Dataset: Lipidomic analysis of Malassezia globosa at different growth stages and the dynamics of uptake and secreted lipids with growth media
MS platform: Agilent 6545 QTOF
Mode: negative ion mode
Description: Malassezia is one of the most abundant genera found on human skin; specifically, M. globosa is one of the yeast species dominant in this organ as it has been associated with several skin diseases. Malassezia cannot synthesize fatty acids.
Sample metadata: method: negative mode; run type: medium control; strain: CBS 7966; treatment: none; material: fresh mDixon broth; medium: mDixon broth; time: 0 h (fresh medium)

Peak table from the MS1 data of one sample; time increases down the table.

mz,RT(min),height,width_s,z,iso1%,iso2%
132.923,7.52,1.8e3,4,-,-,-
305.250,7.52,1.5e3,2,-,-,-
103.002,7.52,1.4e3,5,-,-,-
301.219,7.52,1.1e3,2,-,-,-
239.096,7.52,2.5e3,4,-,-,-
399.293,7.52,1.9e3,4,-,-,-
415.322,7.52,1.3e3,9,-,-,-
452.330,7.53,3.2e3,5,-,-,-
665.518,7.53,2.0e3,4,1,48,-
481.333,7.53,1.8e3,6,1,42,-
482.316,7.53,1.7e3,3,-,-,-
489.280,7.53,1.6e3,7,-,-,-
353.217,7.53,1.4e3,4,-,-,-
693.583,7.53,1.2e3,1,-,-,-
565.379,7.53,1.1e3,4,-,-,-
500.289,7.53,1.0e3,3,-,-,-
458.276,7.53,2.5e3,4,-,-,-
366.252,7.53,2.2e3,3,-,-,-
313.167,7.53,2.0e3,5,-,-,-
219.028,7.53,1.7e3,5,-,-,-
455.296,7.53,1.7e3,3,-,-,-
373.258,7.53,1.6e3,4,-,-,-
718.567,7.53,1.6e3,3,-,-,-
901.772,7.53,1.3e3,4,1,64,-
384.251,7.53,1.3e3,4,-,-,-
959.810,7.53,1.3e3,4,-,-,-
704.516,7.53,1.3e3,4,-,-,-
728.548,7.53,1.2e3,3,-,-,-
453.271,7.53,1.2e3,4,-,-,-
262.038,7.53,1.1e3,9,-,-,-
472.314,7.53,1.1e3,5,-,-,-
450.314,7.53,1.1e3,4,-,-,-
981.864,7.53,1.1e3,5,1,92,-
236.106,7.53,1.1e3,5,-,-,-
341.252,7.53,1.1e3,3,-,-,-
425.259,7.54,3.2e3,4,-,-,-
454.266,7.54,3.1e3,3,-,-,-
719.565,7.54,2.9e3,3,1,71,-
482.279,7.54,2.8e3,4,-,-,-
707.546,7.54,2.8e3,3,1,48,-
